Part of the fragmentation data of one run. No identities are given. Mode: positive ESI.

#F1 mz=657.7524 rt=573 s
strong (>30%): 301.112 640.313 641.277
medium (5-30%): 214.980 232.022 357.100 398.112 426.163 493.161 511.226 513.125 622.233 639.392 642.320

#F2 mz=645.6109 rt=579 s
strong (>30%): 231.987 289.144 627.354 628.286 629.262
medium (5-30%): 214.931 345.087 363.185 414.072 415.134 481.174 499.217 562.264 610.263

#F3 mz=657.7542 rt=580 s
strong (>30%): 232.025 426.125 511.222 639.319 640.294 641.300
medium (5-30%): 283.055 301.097 357.091 375.130 398.154 512.229 531.152 622.269

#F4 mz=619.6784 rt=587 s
strong (>30%): 370.119
medium (5-30%): 214.008 232.022 317.086 371.088 388.083 389.047 473.154 601.228 602.183
weak (<5%): 360.123 474.127

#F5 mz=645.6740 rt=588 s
strong (>30%): 289.134 627.363 628.318 629.281
medium (5-30%): 232.036 283.018 345.146 363.173 376.971 386.162 414.129 481.198 499.218 641.354

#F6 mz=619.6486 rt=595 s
strong (>30%): 370.115 388.071
medium (5-30%): 213.973 231.985 360.123 371.169 384.153 389.086 472.936 473.164 601.224 602.208 603.321
weak (<5%): 285.116

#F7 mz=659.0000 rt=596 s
strong (>30%): 213.961 231.955 404.985 511.184 574.226 639.334 640.287 641.286 642.344
medium (5-30%): 410.062 426.159 428.101 531.187 622.350

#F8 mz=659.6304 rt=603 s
strong (>30%): 303.143 641.389 642.320 643.309
medium (5-30%): 214.014 232.019 283.022 304.193 359.195 377.147 400.180 428.138 495.229 513.258

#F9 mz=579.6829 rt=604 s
strong (>30%): 214.023 563.337 564.250
medium (5-30%): 214.913 231.949 265.951 282.990 296.165 370.006 434.302 479.115 561.309 562.261 570.193

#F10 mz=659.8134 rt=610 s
strong (>30%): 303.164 641.377 642.340 643.342
medium (5-30%): 214.026 232.005 282.989 304.174 359.197 377.116 400.202 428.147 495.223 513.265

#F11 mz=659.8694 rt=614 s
strong (>30%): 232.003 303.148 641.261 642.311 643.237
medium (5-30%): 214.016 341.088 359.094 377.139 428.159 430.119 495.204 513.170 644.307

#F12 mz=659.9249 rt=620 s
strong (>30%): 231.999 303.151 428.123 641.363 642.293 643.309
medium (5-30%): 283.021 304.166 359.135 377.117 430.137 495.214 513.209 644.304

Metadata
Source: Fungi
Acquired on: amaZon X
Preparation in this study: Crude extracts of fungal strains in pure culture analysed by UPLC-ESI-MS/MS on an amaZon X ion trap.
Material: crude extract of pure fungal culture
Method: UPLC-ESI-MS/MS, amaZon X
Setting: root endosphere isolate
Study: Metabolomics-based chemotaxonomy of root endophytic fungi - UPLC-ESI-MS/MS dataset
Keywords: Endophytes, Fungi
Accession: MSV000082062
